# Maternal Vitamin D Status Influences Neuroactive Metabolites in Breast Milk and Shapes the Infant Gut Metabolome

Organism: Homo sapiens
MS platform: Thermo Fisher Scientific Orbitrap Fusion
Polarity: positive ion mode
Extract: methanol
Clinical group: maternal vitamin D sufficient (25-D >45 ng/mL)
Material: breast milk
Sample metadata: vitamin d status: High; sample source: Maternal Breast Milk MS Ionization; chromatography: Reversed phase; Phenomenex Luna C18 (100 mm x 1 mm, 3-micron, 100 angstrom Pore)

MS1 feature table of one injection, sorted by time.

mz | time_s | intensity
516.237 | 1341 | 1.4e4
269.211 | 1341 | 3.1e4
251.201 | 1341 | 2.3e4
371.368 | 1342 | 1.4e4
371.340 | 1343 | 3.4e4
462.297 | 1343 | 2.1e4
308.689 | 1343 | 2.9e4
471.830 | 1344 | 1.5e4
279.159 | 1345 | 1.1e5
372.304 | 1345 | 2.5e4
523.872 | 1345 | 1.8e4
278.192 | 1345 | 1.3e4
371.231 | 1345 | 1.2e4
167.034 | 1345 | 3.9e4
369.319 | 1345 | 1.7e4
372.301 | 1347 | 2.1e4
371.303 | 1348 | 8.2e4
371.288 | 1349 | 1.7e4
371.352 | 1350 | 1.4e4
371.258 | 1350 | 1.6e4
371.265 | 1351 | 2.0e4
371.357 | 1351 | 1.4e4
367.118 | 1353 | 1.9e4
394.284 | 1353 | 1.6e4
206.101 | 1353 | 2.7e4
188.000 | 1353 | 2.6e4
208.099 | 1354 | 6.5e4
602.346 | 1354 | 3.2e4
374.138 | 1354 | 2.9e4
302.181 | 1354 | 2.6e4
403.772 | 1354 | 2.5e4
402.270 | 1354 | 2.4e4
488.335 | 1354 | 2.3e4
370.163 | 1354 | 1.7e4
351.730 | 1354 | 1.4e4
454.292 | 1354 | 4.7e4
183.174 | 1354 | 3.0e4
377.146 | 1354 | 2.8e4
440.288 | 1354 | 2.4e4
301.677 | 1354 | 1.4e4
369.114 | 1354 | 1.3e4
276.225 | 1354 | 1.3e4
301.683 | 1354 | 1.2e4
303.181 | 1355 | 8.3e4
190.001 | 1355 | 4.6e4
304.179 | 1355 | 3.7e4
294.195 | 1355 | 2.5e4
184.112 | 1355 | 2.5e4
191.996 | 1355 | 1.9e4
541.376 | 1355 | 1.9e4
198.115 | 1355 | 1.7e4
201.185 | 1355 | 1.6e4
540.377 | 1355 | 3.4e4
351.228 | 1355 | 2.9e4
177.601 | 1355 | 2.4e4
368.425 | 1355 | 2.1e4
404.268 | 1355 | 1.7e4
371.401 | 1355 | 1.6e4
227.614 | 1355 | 1.2e4
403.270 | 1356 | 3.9e4
205.602 | 1356 | 1.3e4
369.160 | 1357 | 9.1e4
275.222 | 1357 | 6.4e4
303.683 | 1357 | 3.3e4
423.784 | 1357 | 3.0e4
371.348 | 1357 | 1.7e4
440.790 | 1357 | 1.3e4
302.683 | 1357 | 1.3e4
424.781 | 1357 | 1.2e4
528.308 | 1357 | 1.2e4
496.339 | 1357 | 3.5e4
371.344 | 1357 | 2.5e4
371.262 | 1358 | 1.9e4
352.226 | 1358 | 1.3e4
371.227 | 1359 | 2.0e4
277.180 | 1359 | 1.7e4
372.304 | 1359 | 1.6e4
233.154 | 1360 | 6.6e4
372.303 | 1361 | 1.7e4
371.402 | 1361 | 1.7e4
215.143 | 1361 | 1.4e4
339.345 | 1362 | 4.6e4
221.117 | 1362 | 1.9e4
371.358 | 1362 | 1.2e4
371.265 | 1364 | 2.0e4
402.955 | 1365 | 1.2e4
327.078 | 1365 | 3.2e4
287.201 | 1366 | 1.2e4
271.227 | 1366 | 2.9e4
308.193 | 1366 | 1.2e4
371.287 | 1367 | 2.5e4
544.287 | 1367 | 1.4e4
404.955 | 1367 | 1.2e4
187.960 | 1367 | 1.2e4
371.304 | 1368 | 5.8e4
371.301 | 1368 | 1.1e5
165.983 | 1369 | 2.8e4
480.308 | 1369 | 6.8e4
219.174 | 1369 | 1.5e4
212.053 | 1370 | 3.9e4
